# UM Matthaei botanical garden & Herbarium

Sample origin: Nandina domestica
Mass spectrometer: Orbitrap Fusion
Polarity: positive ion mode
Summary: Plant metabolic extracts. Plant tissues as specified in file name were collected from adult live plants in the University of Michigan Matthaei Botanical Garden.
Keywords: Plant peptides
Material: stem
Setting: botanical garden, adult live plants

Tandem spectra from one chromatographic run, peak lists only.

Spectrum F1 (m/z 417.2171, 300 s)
strong (>30%): 177.0543 248.1276 417.2158
medium (5-30%): 167.0700 170.0960 181.0491 191.0695 233.0807
weak (<5%): 173.0594 387.1433

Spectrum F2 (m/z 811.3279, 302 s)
strong (>30%): 335.0904 367.1167
medium (5-30%): 167.0700 177.0542 201.0541 213.0540 231.0647 265.1536 303.0639 355.1165 385.1272 473.2270 619.2626 649.2746
weak (<5%): 291.1331 443.2170

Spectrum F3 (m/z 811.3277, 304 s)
strong (>30%): 335.0906 367.1167
medium (5-30%): 167.0700 177.0543 201.0543 213.0540 231.0644 265.1538 303.0650 355.1168 385.1271
weak (<5%): 291.1328 443.2169 473.2285 619.2595 649.2744

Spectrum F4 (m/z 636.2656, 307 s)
strong (>30%): 206.1169 223.0959 252.1225
medium (5-30%): 105.0704 121.0286 122.0967 177.0542 367.1367 385.1465

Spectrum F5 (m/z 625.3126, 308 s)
strong (>30%): 248.1275 625.3107
medium (5-30%): 177.0544 378.1894
weak (<5%): 167.0704 521.9781 620.6769 622.8919

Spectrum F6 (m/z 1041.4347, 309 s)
strong (>30%): 177.0542 439.1855 615.2330
medium (5-30%): 145.0276 323.0911 411.1907 422.1597 485.1436 587.2378 601.2386 777.2829
weak (<5%): 248.1275 265.1539 341.1125 465.1617 573.2411 703.3297 865.3833

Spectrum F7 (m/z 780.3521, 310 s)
strong (>30%): 58.0658 177.0541 296.1039 780.3497
medium (5-30%): 281.0814 295.0969 439.1171 471.1435 516.2042 559.2456 604.3006
weak (<5%): 145.0279 220.0981 253.2931 411.1234 427.3833 484.1720 535.4346 686.1202

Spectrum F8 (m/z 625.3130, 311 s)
strong (>30%): 177.0543 248.1276 625.3109
medium (5-30%): 378.1899

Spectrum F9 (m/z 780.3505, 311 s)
strong (>30%): 58.0658 177.0537 296.1035 780.3435
medium (5-30%): 178.0583 295.0964 295.3211 324.3028 338.1023 339.1046 340.1086 439.1175 471.1418 516.2003 559.2397 604.2997
weak (<5%): 133.8899

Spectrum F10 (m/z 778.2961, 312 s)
strong (>30%): 338.1013 514.1483 778.2923
medium (5-30%): 324.1223 488.1679
weak (<5%): 177.0541 207.0651 295.2258

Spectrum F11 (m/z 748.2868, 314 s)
strong (>30%): 748.2847
medium (5-30%): 280.0962 308.0906 484.1395
weak (<5%): 78.9770 265.0740 279.0220 294.0755 327.6826 353.3472 374.1396 458.1609 469.1145 486.6533 733.2632 745.7578

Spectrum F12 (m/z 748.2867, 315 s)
strong (>30%): 748.2845
medium (5-30%): 280.0963 308.0909 484.1378
weak (<5%): 103.9378 193.1976 201.8871 265.0736 267.1591 293.0681 294.0758 295.0825 323.9919 334.9173 392.6666 458.1596 469.1149 574.9971 733.2595

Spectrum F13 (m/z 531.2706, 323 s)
strong (>30%): 177.0543 248.1277 531.2697
medium (5-30%): 72.0815 172.1204 207.0651 284.1500 355.2236

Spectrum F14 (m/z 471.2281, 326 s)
strong (>30%): 309.1114 426.1684 427.2949 471.2269
medium (5-30%): 58.0658 165.0909 177.0544 248.1276 354.1679 399.2654
weak (<5%): 383.1826 394.1428 453.3017

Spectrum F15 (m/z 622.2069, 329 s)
strong (>30%): 58.0658
medium (5-30%): 251.1059 279.1009 577.1483 622.2053

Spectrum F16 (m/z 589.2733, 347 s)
strong (>30%): 341.1828 589.2715
medium (5-30%): 397.1728 453.1983 471.2091 515.1998
weak (<5%): 383.1548 399.1889 401.1678 571.2603

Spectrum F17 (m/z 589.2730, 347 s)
strong (>30%): 341.1829 589.2711
medium (5-30%): 397.1726 453.1991 471.2090 515.1976
weak (<5%): 383.1579 425.1680 455.1777 469.2298

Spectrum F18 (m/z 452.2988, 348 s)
strong (>30%): 452.2978
medium (5-30%): 177.0537 178.0575 204.1740 248.1274 249.1307
weak (<5%): 74.0110 81.8942 169.0252 205.1779 260.9128

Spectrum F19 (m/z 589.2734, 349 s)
strong (>30%): 341.1829 589.2671
medium (5-30%): 397.1726 453.2009 471.2086 515.1993
weak (<5%): 171.1379 401.1666 469.2320

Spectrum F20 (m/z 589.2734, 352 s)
strong (>30%): 341.1826
medium (5-30%): 177.0546 248.1280 337.7168 341.2235 397.1725 471.2094 515.1984
weak (<5%): 337.7512 469.2359

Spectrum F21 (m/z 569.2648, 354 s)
strong (>30%): 569.2614
medium (5-30%): 177.0531 378.0963 407.2415 420.1441
weak (<5%): 123.0012 173.8871 277.1832 338.2026 382.0570

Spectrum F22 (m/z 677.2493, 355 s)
strong (>30%): 336.0857 677.2491
medium (5-30%): 58.0658 308.0909 337.6963 337.7343 632.1893
weak (<5%): 50.9773 82.0329 148.1414 152.1043 172.0018 248.1305 278.1457

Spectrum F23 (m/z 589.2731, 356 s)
strong (>30%): 341.1829 589.2698
medium (5-30%): 397.1725 455.1789 515.1985 529.2507
weak (<5%): 427.1806 471.2064 487.2013 511.2401

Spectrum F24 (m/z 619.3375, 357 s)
strong (>30%): 177.0542 248.1277 619.3372
medium (5-30%): 372.2155 400.2672
weak (<5%): 128.0926 218.0618 229.1730 251.2400 347.8531

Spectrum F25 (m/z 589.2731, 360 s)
strong (>30%): 341.1827 589.2707
medium (5-30%): 397.1711 515.2002 529.2505
weak (<5%): 177.0537 455.1802 471.2066 487.2048

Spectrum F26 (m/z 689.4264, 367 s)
strong (>30%): 371.2319
medium (5-30%): 177.0543 345.2161
weak (<5%): 195.1846 248.1282

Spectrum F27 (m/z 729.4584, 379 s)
strong (>30%): 467.3254
medium (5-30%): 177.0543 218.8710 248.1274 337.7241 337.7622 337.8156 339.1447 341.0332 465.3115 589.9244 604.3314 686.3989 729.4540
weak (<5%): 108.0812 277.1534 573.8802

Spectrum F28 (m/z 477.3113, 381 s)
strong (>30%): 248.1274 477.3094
medium (5-30%): 177.0544 230.1896 462.2226
weak (<5%): 82.0939 84.0884 130.0448 139.8512 145.0275 189.1123 193.1211 248.1015 337.7093 337.7442 337.7990 343.2805 385.2367 405.1520 459.2665

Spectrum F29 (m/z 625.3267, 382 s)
strong (>30%): 625.3267
medium (5-30%): 61.9909 83.0561 151.8314 337.7041 337.7387 337.7960 337.8477 422.1570

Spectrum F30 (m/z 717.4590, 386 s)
strong (>30%): 345.2166 399.2632
medium (5-30%): 177.0545 248.1269 453.3100
weak (<5%): 169.1691 331.7423 401.2803 530.8802 717.4594

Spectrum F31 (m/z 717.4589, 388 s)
strong (>30%): 345.2157 399.2631
medium (5-30%): 177.0545 248.1268 337.6911 337.7276 337.7851 401.2787 471.1708
weak (<5%): 51.0649 64.9409 67.9751 104.0513 127.8274 309.8821

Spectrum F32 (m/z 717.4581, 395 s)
strong (>30%): 399.2632
medium (5-30%): 177.0544 373.2476
weak (<5%): 248.1278

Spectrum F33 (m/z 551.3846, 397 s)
strong (>30%): 551.3836
medium (5-30%): 177.0545 248.1268 304.2627 337.7049 337.7434 425.2802 453.3093
weak (<5%): 50.8986 57.0707 58.9814 85.1018 104.8480 134.0278 235.0304 273.6960 303.9581 373.4438 482.6549 523.3466

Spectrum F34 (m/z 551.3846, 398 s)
strong (>30%): 551.3835
medium (5-30%): 177.0546 248.1278 304.2637 337.7321 337.7761 453.3129
weak (<5%): 123.1672 276.1105 308.8569 425.2823 500.1765

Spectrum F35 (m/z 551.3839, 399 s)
strong (>30%): 177.0542 551.3825
medium (5-30%): 132.9479 248.1279 304.2636 315.1565 337.7487 337.7832 337.8400 373.2486 453.3133 477.2090 512.2529
weak (<5%): 57.0708 69.0706 87.9607 92.8892

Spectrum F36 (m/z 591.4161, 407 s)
strong (>30%): 591.4147
medium (5-30%): 177.0543 248.1277 337.7139 337.7526 423.2630 465.3127 519.3193
weak (<5%): 89.0602 140.8642 143.9477 143.9605 157.8119 182.0533 272.1648 337.8231 437.2823

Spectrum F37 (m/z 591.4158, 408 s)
strong (>30%): 591.4149
medium (5-30%): 89.0599 177.0542 192.2074 233.9080 248.1284 337.7148 337.7522 337.8091 465.3119
weak (<5%): 65.0285 130.0056

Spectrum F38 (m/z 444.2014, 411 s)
strong (>30%): 370.1275 388.1379 444.2013
medium (5-30%): 177.0548 342.1329 352.1158 353.1240
weak (<5%): 131.0347 291.9234

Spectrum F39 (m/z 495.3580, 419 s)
strong (>30%): 495.3571
medium (5-30%): 177.0547 248.1279 248.2376 337.7442 337.7850
weak (<5%): 73.9661 243.9785 405.8426 461.5659

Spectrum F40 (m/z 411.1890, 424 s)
strong (>30%): 367.1993
medium (5-30%): 120.9950 259.0596 276.9439 289.2381 337.7589 337.8003 339.7401

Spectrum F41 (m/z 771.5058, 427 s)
strong (>30%): 399.2638
medium (5-30%): 177.0544 455.3260
weak (<5%): 97.1140 206.1899 223.2158 345.2145 727.1907 771.5015

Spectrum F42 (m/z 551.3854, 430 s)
strong (>30%): 551.3837
medium (5-30%): 57.0705 177.0545 248.1279 304.2632 337.7686 337.8079 383.2310
weak (<5%): 63.9837 71.0860 79.0925 225.8711 273.0773 277.2521 289.2791 375.7706

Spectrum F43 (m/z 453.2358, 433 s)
strong (>30%): 453.2346
medium (5-30%): 177.0547 337.7391 337.7753
weak (<5%): 52.9287 63.9531 337.8345 381.1405

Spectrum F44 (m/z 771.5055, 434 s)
strong (>30%): 399.2635
medium (5-30%): 177.0542 189.1628 248.1272 453.3114
weak (<5%): 179.0597 218.0634 232.2272 414.9796 577.2191

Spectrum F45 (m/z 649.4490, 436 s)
strong (>30%): 177.0879 193.1196 207.0983 223.1297 253.1403
medium (5-30%): 59.0498 177.0547 178.1083 202.9190 269.1724 275.2456 299.1845 337.7562 337.7905 339.1441 351.2566

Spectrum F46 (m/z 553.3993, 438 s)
strong (>30%): 481.3415 535.2369 553.3974
medium (5-30%): 75.1034 161.0716 177.0543 248.1272 295.8624 355.1990 465.2359 523.2390

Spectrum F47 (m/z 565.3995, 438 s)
strong (>30%): 177.0542 565.3995
medium (5-30%): 248.1269 425.2788 472.7192
weak (<5%): 82.9675 153.9806 161.1321 195.9837 242.7430 249.2341 257.8740 337.7356

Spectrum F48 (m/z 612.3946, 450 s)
strong (>30%): 193.1220 267.1583 285.1689
medium (5-30%): 81.0341 83.0860 211.1325 309.1685 355.0688 357.0683
weak (<5%): 91.0580 111.0804 155.9867 175.1114 214.0951 219.0742 356.0724 361.0107 429.2138 445.4449

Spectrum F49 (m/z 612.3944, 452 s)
strong (>30%): 193.1220 267.1586 285.1691
medium (5-30%): 81.0341 175.1116 211.1326 309.1694
weak (<5%): 83.0859 95.0494 111.0806 357.0684 363.1787

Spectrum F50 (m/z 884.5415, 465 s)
strong (>30%): 545.2172 605.2386 884.5409
medium (5-30%): 533.2171 534.2242 547.2325 548.2364 562.2552 606.2455 607.2518 608.2565 852.5104
weak (<5%): 473.1957 474.2023 506.2289 517.2230 530.2288 533.2975 546.2229 573.2124 574.2204 579.2568 745.5730 856.5435

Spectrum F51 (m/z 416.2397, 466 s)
strong (>30%): 119.0855 120.0888 416.2398
weak (<5%): 342.1672

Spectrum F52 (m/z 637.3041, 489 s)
strong (>30%): 525.1795 581.2417
medium (5-30%): 57.0706 337.0229 393.0854 469.1157 637.3034
weak (<5%): 147.1164

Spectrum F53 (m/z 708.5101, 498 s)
strong (>30%): 495.2653 551.3279 607.3898 663.4526
medium (5-30%): 439.2017
